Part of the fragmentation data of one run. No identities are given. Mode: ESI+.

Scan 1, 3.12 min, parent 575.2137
- 573.5199,"5"
- 555.0590,"4"
- 468.1698,"4"
- 421.1268,"4"
- 381.0467,"5"
- 367.2017,"5"
- 367.1445,"12"
- 366.1399,"26"
- 365.1351,"100"
- 364.1244,"4"
- 363.0306,"6"
- 337.1086,"5"
- 335.1557,"4"
- 285.0638,"6"
- 269.0452,"8"
- 233.0774,"14"
- 149.0590,"4"
- 143.1218,"4"

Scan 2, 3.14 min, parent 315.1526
- 299.0580,"9"
- 297.1464,"14"
- 279.1351,"22"
- 261.1309,"11"
- 225.1091,"10"
- 223.0728,"12"
- 211.0753,"19"
- 191.1070,"13"
- 177.0888,"9"
- 159.0758,"8"
- 151.0381,"10"
- 150.0637,"18"
- 149.0587,"100"
- 134.0674,"9"
- 133.0629,"31"
- 108.0528,"10"
- 107.0481,"75"
- 105.0329,"27"

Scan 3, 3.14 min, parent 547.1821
- 519.8133,"4"
- 453.1540,"4"
- 343.0981,"6"
- 338.1077,"23"
- 337.1616,"5"
- 337.1041,"100"
- 335.1865,"5"
- 233.1195,"4"
- 233.0765,"11"
- 196.0502,"4"
- 195.1160,"5"
- 181.0478,"14"
- 164.0093,"4"
- 153.0639,"4"
- 151.0903,"4"
- 141.0548,"3"
- 115.9595,"4"
- 113.9898,"3"

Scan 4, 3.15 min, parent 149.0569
- 149.0594,"100"
- 147.1162,"1"
- 147.0475,"1"
- 133.0651,"1"
- 130.0074,"1"
- 124.0872,"1"
- 123.9632,"1"
- 123.0837,"1"
- 121.0606,"1"
- 118.0412,"1"
- 109.1349,"1"
- 107.0822,"1"
- 106.9218,"1"
- 106.0362,"2"
- 105.0337,"33"
- 91.0508,"1"

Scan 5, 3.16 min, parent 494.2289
- 423.2511,"11"
- 316.1577,"16"
- 315.1575,"16"
- 313.0927,"28"
- 303.0302,"14"
- 298.1477,"18"
- 297.1451,"100"
- 295.0739,"19"
- 283.1523,"34"
- 279.1371,"32"
- 197.0086,"11"
- 185.0785,"14"
- 181.0500,"17"
- 169.0482,"18"
- 165.0830,"16"
- 151.0396,"39"
- 133.0651,"18"
- 107.0499,"26"

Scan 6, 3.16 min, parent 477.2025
- 461.1670,"12"
- 405.1731,"10"
- 315.1534,"12"
- 298.1501,"19"
- 297.1475,"100"
- 283.0243,"14"
- 280.1425,"22"
- 279.1364,"89"
- 267.1528,"23"
- 265.1412,"15"
- 241.0862,"14"
- 237.0875,"12"
- 236.0813,"10"
- 233.0775,"15"
- 223.0744,"10"
- 219.0771,"21"
- 205.0681,"10"
- 193.0995,"10"

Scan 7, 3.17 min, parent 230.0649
- 230.0679,"16"
- 218.0801,"3"
- 213.1083,"3"
- 212.0999,"11"
- 211.1303,"3"
- 211.0955,"57"
- 210.1643,"3"
- 194.0871,"2"
- 186.9605,"3"
- 181.0330,"3"
- 179.0024,"4"
- 171.1094,"2"
- 160.9926,"3"
- 150.0624,"12"
- 149.0591,"100"
- 123.0815,"2"
- 106.0361,"3"
- 105.0325,"19"

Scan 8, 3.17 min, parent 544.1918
- 430.0970,"5"
- 344.0976,"8"
- 343.1032,"15"
- 338.1055,"15"
- 337.1975,"6"
- 337.1592,"8"
- 337.1034,"100"
- 335.1809,"9"
- 233.0770,"11"
- 199.0608,"8"
- 185.0808,"7"
- 182.0515,"6"
- 181.0483,"56"
- 167.0635,"5"
- 165.0887,"8"
- 153.0535,"12"
- 149.0638,"5"
- 137.0622,"5"

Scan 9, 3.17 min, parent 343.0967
- 327.1640,"8"
- 327.1205,"6"
- 325.0836,"8"
- 295.1318,"7"
- 293.1906,"6"
- 229.0034,"5"
- 224.0512,"6"
- 181.0465,"22"
- 164.0789,"23"
- 163.0751,"100"
- 161.0640,"6"
- 138.0623,"5"
- 137.0595,"22"
- 125.0969,"6"
- 116.0666,"5"
- 107.0493,"5"
- 105.0327,"27"
- 94.0382,"10"

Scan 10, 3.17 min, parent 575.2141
- 561.1735,"3"
- 551.9671,"4"
- 435.1462,"4"
- 381.0455,"5"
- 367.1409,"7"
- 366.1385,"12"
- 365.1962,"6"
- 365.1354,"100"
- 349.1295,"4"
- 346.1750,"3"
- 337.1021,"4"
- 233.0766,"9"
- 219.1354,"3"
- 201.1297,"3"
- 175.0432,"3"
- 149.0583,"13"
- 137.1367,"4"
- 105.0315,"4"

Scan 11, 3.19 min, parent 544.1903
- 498.4872,"11"
- 345.1136,"7"
- 344.1057,"10"
- 343.0998,"40"
- 338.1086,"17"
- 337.1032,"70"
- 333.1568,"9"
- 325.0862,"12"
- 233.0783,"17"
- 199.0593,"22"
- 186.0803,"8"
- 185.0787,"36"
- 182.0496,"19"
- 181.0479,"100"
- 155.0678,"7"
- 154.0580,"10"
- 153.0545,"16"
- 110.0333,"7"

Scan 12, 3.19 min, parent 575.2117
- 381.0464,"11"
- 367.1430,"5"
- 366.1387,"29"
- 365.1891,"4"
- 365.1341,"100"
- 363.1220,"4"
- 363.0324,"7"
- 357.1359,"5"
- 337.0992,"8"
- 327.1593,"5"
- 287.1488,"4"
- 287.0646,"9"
- 261.1005,"3"
- 254.1835,"4"
- 233.0742,"13"
- 215.0233,"4"
- 201.0057,"4"
- 137.0585,"4"

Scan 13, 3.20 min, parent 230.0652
- 230.0685,"29"
- 228.1658,"1"
- 215.0232,"4"
- 212.0991,"11"
- 211.1644,"1"
- 211.0952,"75"
- 210.0866,"1"
- 207.0490,"2"
- 196.0976,"1"
- 160.9881,"2"
- 155.1047,"2"
- 151.0653,"1"
- 150.0620,"12"
- 149.0590,"100"
- 147.0801,"1"
- 107.0843,"1"
- 106.0369,"3"
- 105.0330,"33"

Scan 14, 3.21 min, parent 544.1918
- 344.1064,"10"
- 343.1025,"24"
- 338.1081,"20"
- 337.1994,"10"
- 337.1530,"8"
- 337.1032,"100"
- 333.1303,"9"
- 325.0881,"8"
- 283.0790,"10"
- 233.0769,"27"
- 199.0613,"19"
- 185.0798,"19"
- 182.0531,"8"
- 181.0486,"87"
- 167.0713,"8"
- 155.0678,"15"
- 154.0623,"8"
- 153.0541,"14"

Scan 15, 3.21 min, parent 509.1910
- 367.1469,"6"
- 365.1724,"6"
- 343.1026,"40"
- 326.0931,"8"
- 325.0876,"12"
- 300.9890,"8"
- 299.1424,"10"
- 283.1035,"6"
- 233.0750,"11"
- 225.0761,"6"
- 205.0909,"6"
- 199.0587,"21"
- 189.0934,"6"
- 182.0500,"16"
- 181.0484,"100"
- 138.0253,"6"
- 132.1036,"6"
- 120.0805,"6"

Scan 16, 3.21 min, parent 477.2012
- 298.1495,"47"
- 297.1466,"100"
- 283.0216,"17"
- 280.1389,"19"
- 279.1378,"65"
- 267.1553,"25"
- 267.1154,"14"
- 266.1353,"16"
- 265.1411,"23"
- 247.1017,"12"
- 238.0965,"12"
- 237.0885,"27"
- 233.0797,"31"
- 225.0835,"22"
- 223.0744,"16"
- 220.0793,"12"
- 211.0759,"25"
- 199.0712,"16"

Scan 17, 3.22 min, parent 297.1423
- 297.1461,"100"
- 280.1402,"25"
- 279.1371,"99"
- 275.2569,"19"
- 261.1859,"10"
- 261.1262,"9"
- 258.2461,"9"
- 257.2460,"57"
- 251.1062,"18"
- 237.0904,"34"
- 225.0890,"13"
- 223.0729,"17"
- 219.0763,"16"
- 211.0754,"27"
- 141.0694,"9"
- 133.0653,"29"
- 107.0482,"10"
- 105.0327,"10"

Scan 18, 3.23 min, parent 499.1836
- 496.2525,"11"
- 337.1103,"13"
- 314.0950,"12"
- 313.0904,"30"
- 296.0796,"11"
- 295.0791,"21"
- 289.1371,"10"
- 253.0648,"14"
- 233.0753,"12"
- 185.0787,"39"
- 169.0477,"30"
- 153.0534,"19"
- 152.0412,"18"
- 151.0385,"100"
- 145.0512,"9"
- 129.0954,"9"
- 125.0578,"19"
- 91.0565,"9"

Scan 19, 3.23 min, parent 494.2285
- 353.1083,"10"
- 315.1610,"21"
- 313.0883,"34"
- 298.1573,"15"
- 297.1464,"59"
- 295.0805,"15"
- 279.1359,"47"
- 275.0897,"12"
- 251.1654,"9"
- 239.1002,"9"
- 237.0878,"11"
- 233.0777,"16"
- 185.0815,"22"
- 169.0477,"15"
- 153.0529,"18"
- 151.0381,"100"
- 132.1005,"10"
- 125.0586,"14"

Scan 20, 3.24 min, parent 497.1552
- 495.2919,"9"
- 314.0918,"13"
- 313.0908,"70"
- 297.1512,"13"
- 296.0805,"7"
- 295.0789,"25"
- 275.0856,"13"
- 253.0684,"8"
- 251.1000,"7"
- 185.0788,"46"
- 169.0486,"37"
- 155.0699,"7"
- 154.0603,"7"
- 153.0551,"18"
- 152.0402,"24"
- 151.0380,"100"
- 145.0507,"7"
- 125.0572,"10"

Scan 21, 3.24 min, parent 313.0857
- 311.1796,"17"
- 293.1715,"17"
- 279.1363,"32"
- 278.1841,"10"
- 251.2063,"10"
- 241.2023,"10"
- 224.1014,"10"
- 211.1656,"15"
- 211.0703,"12"
- 195.0675,"11"
- 151.0389,"18"
- 150.0642,"15"
- 149.0583,"100"
- 143.1237,"10"
- 137.1321,"9"
- 133.0656,"11"
- 107.0467,"13"
- 105.0325,"39"

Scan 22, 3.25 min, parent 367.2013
- 365.2278,"5"
- 365.1923,"11"
- 365.1344,"100"
- 364.1927,"4"
- 349.1989,"9"
- 310.1630,"5"
- 309.1623,"12"
- 291.1565,"4"
- 262.1181,"4"
- 251.1223,"13"
- 243.0999,"6"
- 200.0709,"4"
- 195.0938,"4"
- 183.1040,"4"
- 159.1170,"4"
- 132.0579,"4"
- 127.0752,"3"
- 124.9946,"4"

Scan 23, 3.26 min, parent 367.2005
- 365.2277,"6"
- 365.1934,"11"
- 365.1359,"100"
- 364.7316,"4"
- 349.2004,"4"
- 333.1495,"3"
- 309.1981,"3"
- 309.1594,"7"
- 293.1324,"3"
- 291.1537,"4"
- 267.2755,"3"
- 251.1229,"11"
- 226.0913,"4"
- 195.0999,"7"
- 184.0711,"3"
- 178.0759,"3"
- 167.0686,"3"
- 151.1122,"4"

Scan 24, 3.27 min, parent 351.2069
- 351.2112,"100"
- 349.1951,"20"
- 349.1590,"19"
- 284.7886,"9"
- 279.1167,"8"
- 247.0984,"8"
- 243.1453,"8"
- 235.1181,"8"
- 235.0938,"16"
- 225.1148,"8"
- 211.0645,"8"
- 207.1546,"8"
- 195.0993,"8"
- 175.1352,"8"
- 162.0647,"9"
- 146.0522,"8"
- 143.1023,"8"
- 111.1170,"8"

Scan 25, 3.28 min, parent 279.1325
- 259.1529,"23"
- 243.1541,"32"
- 242.1512,"26"
- 241.1439,"69"
- 238.0961,"22"
- 237.0888,"32"
- 233.1347,"23"
- 225.0901,"42"
- 212.0767,"25"
- 211.0738,"100"
- 199.0742,"26"
- 189.0705,"27"
- 175.1063,"29"
- 149.0220,"30"
- 139.1111,"35"
- 133.0674,"27"
- 123.0396,"31"
- 107.0534,"26"

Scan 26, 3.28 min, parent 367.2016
- 365.1888,"22"
- 365.1344,"100"
- 349.1963,"4"
- 313.1201,"4"
- 310.1749,"5"
- 309.1671,"16"
- 307.1488,"4"
- 291.1569,"5"
- 285.1376,"3"
- 252.1311,"4"
- 251.1229,"19"
- 243.0983,"4"
- 222.1328,"4"
- 208.1114,"5"
- 193.0871,"3"
- 187.0600,"4"
- 167.0803,"6"
- 129.0909,"3"

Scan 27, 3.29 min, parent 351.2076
- 349.1993,"80"
- 349.1603,"45"
- 333.1990,"89"
- 307.1958,"43"
- 299.1234,"46"
- 293.1353,"100"
- 277.1472,"43"
- 277.1008,"50"
- 272.1456,"43"
- 256.1430,"48"
- 251.0677,"43"
- 235.0931,"63"
- 211.0748,"43"
- 183.1928,"43"
- 151.0683,"43"
- 143.1095,"43"
- 138.0299,"41"
- 125.0947,"73"

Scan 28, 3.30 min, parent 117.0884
- 117.0907,"100"
- 113.0323,"7"
- 101.0591,"8"
- 100.1100,"6"
- 89.0578,"8"

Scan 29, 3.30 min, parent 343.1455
- 311.1828,"6"
- 311.1261,"8"
- 291.1858,"9"
- 275.1989,"11"
- 275.1583,"11"
- 234.1011,"7"
- 230.0775,"8"
- 229.0414,"6"
- 209.1108,"6"
- 203.1395,"8"
- 164.0763,"19"
- 163.0740,"100"
- 143.1055,"9"
- 141.0690,"6"
- 125.0969,"7"
- 106.0376,"7"
- 105.0328,"53"
- 98.0223,"6"

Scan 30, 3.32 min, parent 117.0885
- 117.0897,"100"
- 101.0591,"6"
- 99.0426,"6"
- 98.9536,"6"
- 97.9888,"6"
- 91.0565,"8"
- 89.0591,"12"

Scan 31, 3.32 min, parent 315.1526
- 298.1532,"9"
- 297.1465,"11"
- 280.1396,"23"
- 279.1369,"100"
- 241.0829,"9"
- 237.0911,"9"
- 225.0888,"10"
- 212.0748,"7"
- 211.0746,"30"
- 209.1164,"6"
- 199.0737,"5"
- 161.0931,"6"
- 149.0600,"50"
- 128.0599,"6"
- 115.0544,"6"
- 107.0487,"21"
- 106.0362,"5"
- 105.0323,"27"

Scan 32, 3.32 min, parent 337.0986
- 337.1036,"100"
- 335.1828,"28"
- 315.0524,"4"
- 313.1202,"5"
- 291.1652,"4"
- 270.9335,"4"
- 262.1826,"4"
- 257.2401,"6"
- 256.1017,"4"
- 231.1053,"4"
- 181.0457,"6"
- 153.0897,"4"
- 135.0817,"4"
- 128.0584,"3"
- 123.1146,"4"
- 123.0837,"3"
- 119.0869,"3"
- 103.0575,"3"

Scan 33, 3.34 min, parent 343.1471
- 325.1924,"12"
- 309.2011,"8"
- 301.0763,"6"
- 279.1319,"6"
- 249.1812,"9"
- 247.1673,"6"
- 239.1196,"6"
- 211.1397,"5"
- 208.0885,"8"
- 164.0755,"12"
- 163.0748,"100"
- 162.1357,"6"
- 161.0641,"6"
- 143.1048,"7"
- 125.0591,"5"
- 123.0838,"6"
- 109.0644,"6"
- 105.0334,"46"

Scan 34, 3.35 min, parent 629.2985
- 387.1456,"12"
- 366.1427,"13"
- 365.1371,"36"
- 316.1580,"15"
- 315.1564,"68"
- 298.1506,"14"
- 297.1477,"99"
- 282.1544,"12"
- 281.1526,"16"
- 280.1400,"31"
- 279.1377,"100"
- 237.0903,"29"
- 225.0889,"25"
- 212.0790,"16"
- 211.0736,"70"
- 150.0617,"12"
- 149.0582,"21"
- 107.0502,"18"

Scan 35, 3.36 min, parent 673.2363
- 373.1255,"12"
- 365.1346,"11"
- 351.1872,"15"
- 345.1034,"12"
- 343.1002,"31"
- 339.1167,"16"
- 335.1828,"15"
- 331.1477,"19"
- 325.0932,"11"
- 315.1219,"12"
- 313.0868,"32"
- 199.0579,"15"
- 182.0498,"12"
- 181.0486,"100"
- 169.0469,"11"
- 157.0822,"11"
- 151.0389,"15"
- 93.0327,"10"

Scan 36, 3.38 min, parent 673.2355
- 666.3770,"9"
- 619.2092,"8"
- 365.1317,"11"
- 351.2094,"13"
- 345.1647,"8"
- 343.1025,"18"
- 327.1487,"8"
- 313.0868,"24"
- 295.0798,"9"
- 199.0596,"9"
- 182.0522,"11"
- 181.0483,"100"
- 169.0484,"10"
- 163.0748,"15"
- 152.0428,"10"
- 151.0378,"56"
- 137.0588,"9"
- 110.0341,"8"

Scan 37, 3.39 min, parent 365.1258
- 363.2129,"45"
- 363.1776,"100"
- 349.2058,"38"
- 309.2273,"34"
- 274.1814,"32"
- 267.2676,"34"
- 253.0753,"34"
- 251.1197,"46"
- 245.1055,"37"
- 223.0851,"34"
- 209.1091,"37"
- 207.1145,"37"
- 193.0821,"34"
- 167.0669,"32"
- 157.0846,"32"
- 144.0863,"34"
- 133.0628,"45"
- 110.0737,"38"

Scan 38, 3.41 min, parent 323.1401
- 323.1446,"100"
- 321.1673,"14"
- 316.1319,"8"
- 285.2757,"23"
- 285.1780,"8"
- 284.0879,"8"
- 243.0772,"8"
- 236.1223,"12"
- 234.1468,"10"
- 197.0342,"9"
- 163.0721,"15"
- 153.1304,"8"
- 148.0824,"9"
- 138.1374,"8"
- 131.1069,"10"
- 111.0793,"8"
- 107.0864,"9"
- 91.0528,"9"

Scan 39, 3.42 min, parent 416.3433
- 377.3193,"72"
- 361.1714,"100"
- 359.0171,"62"
- 345.2436,"62"
- 307.0949,"62"
- 303.1324,"64"
- 295.0114,"59"
- 279.0703,"59"
- 227.1629,"67"
- 221.1464,"62"
- 197.1207,"62"
- 185.0490,"64"
- 149.0251,"67"
- 133.1027,"62"
- 129.0683,"64"
- 111.0395,"64"
- 101.0551,"59"
- 98.0967,"74"

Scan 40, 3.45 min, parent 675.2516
- 365.1329,"35"
- 351.2082,"7"
- 343.1520,"7"
- 337.1058,"16"
- 335.1828,"7"
- 331.1446,"8"
- 327.1598,"15"
- 314.0916,"11"
- 313.0907,"65"
- 295.0800,"10"
- 183.0576,"7"
- 181.0481,"23"
- 177.0560,"7"
- 170.0515,"7"
- 169.0491,"9"
- 153.0394,"7"
- 152.0408,"19"
- 151.0383,"100"

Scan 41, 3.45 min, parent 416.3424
- 405.1092,"35"
- 383.2045,"45"
- 379.2382,"100"
- 373.1061,"35"
- 320.1426,"31"
- 304.0609,"32"
- 293.1227,"32"
- 269.1367,"32"
- 257.0444,"29"
- 235.1335,"42"
- 234.0843,"33"
- 232.1008,"31"
- 199.0768,"29"
- 197.1180,"33"
- 189.1280,"29"
- 163.0763,"32"
- 157.0598,"32"
- 134.1061,"31"

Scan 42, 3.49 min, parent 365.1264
- 363.1758,"100"
- 346.1383,"65"
- 318.0934,"62"
- 317.1155,"62"
- 309.1680,"76"
- 243.1011,"92"
- 224.0989,"62"
- 211.0589,"62"
- 187.0911,"78"
- 177.0587,"73"
- 169.0249,"65"
- 151.1197,"76"
- 151.0781,"68"
- 149.0202,"76"
- 147.0826,"68"
- 137.0600,"65"
- 119.0913,"59"
- 109.0649,"65"

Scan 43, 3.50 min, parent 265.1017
- 247.0890,"11"
- 235.0934,"10"
- 223.0962,"12"
- 218.0905,"16"
- 217.0853,"45"
- 206.0860,"14"
- 205.0849,"100"
- 191.1046,"14"
- 190.0597,"27"
- 176.0443,"11"
- 175.1591,"10"
- 173.0578,"56"
- 147.0759,"16"
- 147.0424,"13"
- 132.0580,"10"
- 131.1411,"10"
- 115.0530,"18"
- 102.0470,"13"

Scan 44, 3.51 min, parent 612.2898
- 612.2980,"12"
- 610.2419,"14"
- 441.1511,"88"
- 387.1378,"12"
- 361.1771,"12"
- 349.1838,"13"
- 343.1855,"13"
- 337.1091,"14"
- 308.1739,"14"
- 307.1679,"48"
- 295.1029,"14"
- 284.1703,"14"
- 283.1687,"100"
- 209.0821,"14"
- 189.1237,"14"
- 133.0520,"24"
- 115.0388,"12"
- 107.0478,"27"

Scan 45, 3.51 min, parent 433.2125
- 413.3745,"13"
- 403.1284,"11"
- 379.1863,"17"
- 361.1786,"21"
- 350.1761,"11"
- 349.1790,"20"
- 308.1708,"14"
- 307.1681,"100"
- 213.1295,"15"
- 187.1124,"12"
- 173.0954,"13"
- 157.0630,"12"
- 147.0792,"10"
- 145.0636,"15"
- 134.0669,"10"
- 133.0638,"12"
- 131.0472,"30"
- 107.0490,"38"

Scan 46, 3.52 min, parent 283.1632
- 283.1660,"29"
- 255.0688,"7"
- 243.2293,"10"
- 238.1399,"7"
- 229.0276,"8"
- 212.0768,"7"
- 207.0974,"8"
- 201.1824,"8"
- 189.1261,"27"
- 177.0772,"8"
- 165.0677,"10"
- 147.0753,"8"
- 134.0646,"7"
- 133.0995,"13"
- 133.0643,"12"
- 127.1108,"8"
- 109.0623,"7"
- 107.0490,"100"

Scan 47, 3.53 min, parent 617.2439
- 615.2310,"84"
- 614.7456,"82"
- 614.2426,"78"
- 547.3156,"100"
- 519.1882,"55"
- 503.5071,"59"
- 444.1759,"57"
- 441.1417,"71"
- 410.1912,"59"
- 355.1201,"57"
- 353.1720,"59"
- 337.0981,"71"
- 317.1154,"55"
- 225.1537,"63"
- 193.0195,"61"
- 164.1189,"61"
- 112.0769,"59"
- 102.0569,"53"

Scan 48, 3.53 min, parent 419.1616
- 383.1470,"27"
- 351.1254,"20"
- 331.1113,"19"
- 330.1075,"28"
- 265.1053,"53"
- 247.0963,"34"
- 235.0971,"51"
- 219.1006,"26"
- 217.0854,"78"
- 211.1688,"23"
- 205.0854,"100"
- 203.0709,"19"
- 190.0626,"30"
- 173.0601,"22"
- 167.0696,"53"
- 145.0636,"30"
- 117.0682,"27"
- 115.0532,"26"

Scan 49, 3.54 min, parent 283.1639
- 283.1667,"19"
- 281.1416,"4"
- 264.0854,"4"
- 263.1246,"4"
- 211.0790,"5"
- 191.1842,"4"
- 190.1295,"6"
- 189.1256,"31"
- 147.0796,"9"
- 139.1105,"5"
- 133.0649,"9"
- 117.0712,"5"
- 109.0644,"4"
- 108.0517,"17"
- 107.0489,"100"
- 105.0694,"5"
- 103.0799,"4"
- 91.0527,"4"

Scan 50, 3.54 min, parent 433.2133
- 361.1794,"24"
- 350.1797,"14"
- 349.1796,"30"
- 308.1716,"20"
- 307.1666,"100"
- 213.1255,"9"
- 203.0699,"9"
- 189.1257,"9"
- 187.1110,"12"
- 173.0578,"10"
- 157.0641,"7"
- 147.0784,"9"
- 145.0626,"11"
- 144.0607,"7"
- 133.0654,"8"
- 131.0483,"24"
- 107.0494,"32"
- 105.0706,"8"

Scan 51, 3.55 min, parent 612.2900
- 612.2973,"30"
- 433.2179,"18"
- 387.1453,"15"
- 379.1897,"21"
- 317.1159,"14"
- 309.1734,"15"
- 308.1721,"15"
- 307.1664,"69"
- 301.1800,"20"
- 295.1009,"19"
- 284.1695,"23"
- 283.1680,"100"
- 181.0506,"14"
- 150.0755,"17"
- 133.0540,"14"
- 131.0864,"15"
- 115.0392,"14"
- 107.0495,"25"

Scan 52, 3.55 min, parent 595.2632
- 593.3207,"19"
- 434.2084,"15"
- 395.1826,"13"
- 391.1860,"15"
- 380.1915,"17"
- 379.1888,"17"
- 365.1433,"15"
- 361.1837,"16"
- 350.1772,"19"
- 349.1819,"27"
- 308.1691,"26"
- 307.1679,"100"
- 295.1017,"22"
- 283.1696,"16"
- 149.0605,"15"
- 133.0622,"15"
- 107.0471,"45"
- 105.0715,"17"

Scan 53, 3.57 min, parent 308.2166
- 308.2198,"100"
- 293.2155,"8"
- 291.1957,"7"
- 290.2101,"8"
- 249.0964,"6"
- 247.0692,"11"
- 245.1146,"8"
- 218.1212,"6"
- 203.1423,"9"
- 187.1101,"7"
- 179.1308,"9"
- 165.0899,"10"
- 136.0762,"16"
- 127.0762,"9"
- 123.0683,"9"
- 122.0578,"15"
- 121.0615,"6"
- 107.0877,"7"

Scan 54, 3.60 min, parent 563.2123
- 561.1876,"12"
- 528.0046,"9"
- 489.3542,"10"
- 435.1877,"9"
- 365.1332,"16"
- 339.2153,"8"
- 339.1053,"13"
- 338.1057,"28"
- 337.1029,"100"
- 335.1839,"19"
- 309.6644,"8"
- 307.1192,"8"
- 269.0783,"8"
- 250.1096,"15"
- 249.1431,"12"
- 249.1122,"38"
- 199.1075,"9"
- 100.1119,"9"

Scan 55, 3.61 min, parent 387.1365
- 369.1312,"60"
- 357.1293,"19"
- 351.1208,"49"
- 339.1200,"39"
- 338.1090,"26"
- 337.1081,"100"
- 333.2039,"20"
- 319.0970,"29"
- 309.1128,"18"
- 305.0768,"17"
- 291.1009,"18"
- 287.0695,"16"
- 277.0828,"18"
- 233.0581,"21"
- 211.1382,"23"
- 205.0641,"20"
- 191.0669,"42"
- 167.0690,"31"

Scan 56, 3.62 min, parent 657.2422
- 605.3606,"12"
- 520.3213,"12"
- 405.1630,"12"
- 344.1006,"12"
- 343.1025,"32"
- 337.1169,"12"
- 321.1375,"13"
- 307.0810,"14"
- 227.1389,"13"
- 199.0565,"15"
- 183.0557,"13"
- 182.0507,"13"
- 181.0483,"100"
- 179.0882,"12"
- 163.0737,"13"
- 153.0534,"15"
- 131.0810,"15"
- 123.0441,"17"

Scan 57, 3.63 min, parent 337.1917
- 335.2218,"31"
- 335.1794,"100"
- 319.1793,"29"
- 303.1636,"27"
- 265.1106,"30"
- 257.2325,"30"
- 247.1736,"31"
- 221.1650,"32"
- 221.0763,"31"
- 194.0677,"32"
- 181.0893,"35"
- 180.1354,"30"
- 163.1105,"27"
- 163.0407,"29"
- 147.1174,"29"
- 117.0691,"29"
- 105.0695,"31"
- 101.0611,"27"

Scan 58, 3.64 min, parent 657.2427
- 655.3471,"9"
- 562.5222,"9"
- 433.1512,"11"
- 389.9827,"9"
- 343.1009,"58"
- 321.1501,"11"
- 319.1402,"10"
- 235.0958,"22"
- 199.0567,"11"
- 191.1055,"13"
- 191.0687,"9"
- 182.0549,"12"
- 181.0479,"100"
- 171.0652,"10"
- 140.0456,"12"
- 133.0655,"9"
- 131.0864,"17"
- 107.0481,"22"

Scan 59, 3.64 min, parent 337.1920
- 335.1755,"100"
- 334.1664,"69"
- 321.1682,"69"
- 317.0799,"81"
- 303.1358,"83"
- 295.2060,"72"
- 295.0933,"67"
- 197.1207,"67"
- 194.0345,"69"
- 191.0825,"64"
- 188.1095,"69"
- 173.0655,"67"
- 171.1146,"64"
- 151.0390,"64"
- 137.0972,"67"
- 123.0790,"69"
- 119.0240,"72"
- 107.0576,"75"

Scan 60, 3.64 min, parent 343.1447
- 311.2200,"9"
- 309.1678,"8"
- 291.1850,"10"
- 288.0491,"8"
- 283.1035,"12"
- 275.1989,"6"
- 271.1659,"7"
- 252.0990,"6"
- 213.1290,"8"
- 188.0195,"7"
- 181.0473,"19"
- 175.0800,"6"
- 167.0712,"6"
- 165.1290,"6"
- 164.0794,"13"
- 163.0745,"100"
- 105.0335,"40"
- 99.0802,"7"

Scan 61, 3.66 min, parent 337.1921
- 335.1826,"100"
- 303.1549,"25"
- 294.1650,"27"
- 272.1259,"25"
- 262.1117,"25"
- 258.1451,"25"
- 252.1336,"25"
- 251.0929,"29"
- 247.0922,"27"
- 233.1443,"29"
- 229.0665,"27"
- 225.1685,"29"
- 202.0358,"25"
- 191.0082,"26"
- 179.0935,"27"
- 175.1484,"26"
- 143.1023,"28"
- 139.0713,"37"

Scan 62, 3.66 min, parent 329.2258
- 311.0829,"10"
- 286.2763,"14"
- 279.1943,"12"
- 275.2000,"12"
- 273.1324,"13"
- 269.1397,"13"
- 258.1949,"10"
- 245.1023,"10"
- 211.1673,"15"
- 209.1174,"29"
- 197.1123,"10"
- 193.1552,"10"
- 155.1066,"18"
- 149.0589,"100"
- 139.1135,"15"
- 110.0737,"10"
- 109.0996,"13"
- 105.0346,"35"

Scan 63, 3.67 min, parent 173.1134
- 156.1075,"16"
- 156.0149,"7"
- 155.1063,"100"
- 137.0957,"18"
- 131.1273,"7"
- 130.0255,"9"
- 127.1101,"8"
- 120.0919,"7"
- 119.0850,"12"
- 115.0557,"6"
- 113.0580,"7"
- 110.1028,"7"
- 109.1006,"21"
- 107.0843,"7"
- 107.0494,"8"
- 101.0604,"6"
- 99.0485,"9"
- 95.0848,"29"

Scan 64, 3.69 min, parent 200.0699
- 200.0704,"15"
- 198.1128,"7"
- 183.9847,"5"
- 158.0353,"5"
- 158.0179,"6"
- 157.9879,"5"
- 157.0134,"6"
- 156.0159,"16"
- 155.0155,"100"
- 141.0784,"8"
- 140.0624,"6"
- 111.0771,"6"
- 106.0744,"5"
- 95.0861,"11"
- 95.0531,"7"
- 92.0554,"5"
- 91.0550,"46"
- 82.0751,"5"

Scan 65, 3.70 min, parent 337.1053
- 337.1034,"100"
- 335.1823,"31"
- 317.1364,"4"
- 278.1475,"3"
- 265.1039,"3"
- 251.0582,"3"
- 250.0920,"4"
- 247.0890,"4"
- 243.1669,"3"
- 241.1127,"3"
- 223.1163,"4"
- 214.1693,"3"
- 180.0685,"3"
- 179.0668,"3"
- 165.0829,"3"
- 152.0786,"3"
- 151.1048,"3"
- 122.1041,"3"

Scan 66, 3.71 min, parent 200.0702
- 200.0737,"33"
- 197.0480,"5"
- 174.0948,"5"
- 171.0017,"5"
- 169.0557,"4"
- 167.0461,"5"
- 159.0868,"4"
- 157.0094,"16"
- 156.0184,"7"
- 155.0150,"100"
- 149.1172,"4"
- 116.0258,"4"
- 114.9682,"4"
- 111.0436,"4"
- 109.1005,"7"
- 100.9671,"5"
- 99.0425,"4"
- 91.0538,"57"

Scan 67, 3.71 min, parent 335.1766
- 333.1611,"34"
- 325.1240,"40"
- 317.1151,"34"
- 298.1660,"40"
- 297.1664,"28"
- 289.1026,"29"
- 279.1531,"30"
- 275.1910,"28"
- 243.2072,"28"
- 202.1064,"28"
- 201.1194,"29"
- 183.0905,"30"
- 181.1266,"28"
- 161.0967,"30"
- 157.0970,"29"
- 150.0620,"100"
- 149.0597,"52"
- 105.0286,"46"

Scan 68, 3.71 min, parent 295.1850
- 295.1873,"26"
- 293.1679,"89"
- 279.1400,"70"
- 265.0456,"25"
- 261.1306,"38"
- 257.2444,"71"
- 238.0958,"25"
- 237.0889,"100"
- 225.0874,"34"
- 218.0719,"34"
- 211.0753,"34"
- 210.1204,"33"
- 209.1171,"92"
- 200.0764,"28"
- 199.0732,"27"
- 194.0759,"37"
- 125.0590,"30"
- 99.0801,"38"

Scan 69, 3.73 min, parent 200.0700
- 200.0737,"35"
- 193.1022,"4"
- 167.1457,"4"
- 167.0352,"4"
- 166.9838,"4"
- 158.9599,"4"
- 157.0113,"10"
- 156.0195,"13"
- 155.0161,"100"
- 138.9705,"4"
- 135.1161,"4"
- 129.0532,"4"
- 128.0629,"4"
- 122.8654,"4"
- 109.1020,"4"
- 106.0499,"5"
- 92.0561,"7"
- 91.0539,"70"

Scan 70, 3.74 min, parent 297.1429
- 297.1473,"100"
- 280.1410,"11"
- 279.1384,"42"
- 275.2574,"6"
- 261.1259,"10"
- 257.2460,"23"
- 238.0966,"5"
- 237.1322,"5"
- 237.0895,"39"
- 223.0720,"8"
- 220.0836,"5"
- 219.0772,"5"
- 211.0748,"17"
- 199.0751,"7"
- 197.0565,"5"
- 194.0738,"5"
- 165.0713,"7"
- 153.0678,"5"

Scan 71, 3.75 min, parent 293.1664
- 293.1706,"100"
- 277.1754,"9"
- 275.2013,"13"
- 210.1172,"8"
- 209.1180,"51"
- 208.1115,"9"
- 192.1007,"9"
- 189.1335,"9"
- 179.1069,"8"
- 176.0653,"9"
- 174.1002,"9"
- 165.1265,"16"
- 149.1003,"10"
- 145.0401,"9"
- 133.0977,"11"
- 127.1152,"8"
- 123.0794,"8"
- 107.0494,"9"

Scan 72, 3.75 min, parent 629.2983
- 365.1362,"10"
- 316.1568,"12"
- 315.1583,"28"
- 303.1545,"13"
- 298.1509,"19"
- 297.1468,"96"
- 280.1443,"10"
- 279.1347,"100"
- 261.1252,"16"
- 251.1053,"17"
- 237.0919,"20"
- 224.0737,"11"
- 223.1107,"11"
- 223.0739,"34"
- 219.0834,"11"
- 217.0830,"10"
- 200.0766,"11"
- 131.0887,"12"

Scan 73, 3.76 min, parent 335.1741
- 333.1989,"100"
- 333.1628,"92"
- 315.1605,"43"
- 313.1414,"39"
- 307.2900,"46"
- 297.1458,"52"
- 284.1248,"48"
- 275.2012,"41"
- 251.1214,"39"
- 243.1268,"39"
- 238.0662,"43"
- 225.1626,"41"
- 186.0022,"41"
- 183.1041,"43"
- 165.0564,"43"
- 150.0636,"61"
- 149.0570,"77"
- 105.0316,"48"

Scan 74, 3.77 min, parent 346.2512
- 313.0569,"9"
- 312.2229,"23"
- 311.2202,"100"
- 309.2023,"10"
- 293.2107,"33"
- 291.2077,"9"
- 291.1516,"10"
- 275.1981,"20"
- 213.1697,"8"
- 211.1692,"17"
- 194.1588,"8"
- 193.1586,"18"
- 185.1328,"8"
- 169.1220,"10"
- 163.0759,"18"
- 149.0936,"8"
- 108.0535,"8"
- 105.0332,"13"

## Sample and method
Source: Homo sapiens
MS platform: maXis
Study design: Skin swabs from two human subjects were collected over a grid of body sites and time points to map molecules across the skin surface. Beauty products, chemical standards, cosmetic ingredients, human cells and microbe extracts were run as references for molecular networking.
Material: skin swab
Project: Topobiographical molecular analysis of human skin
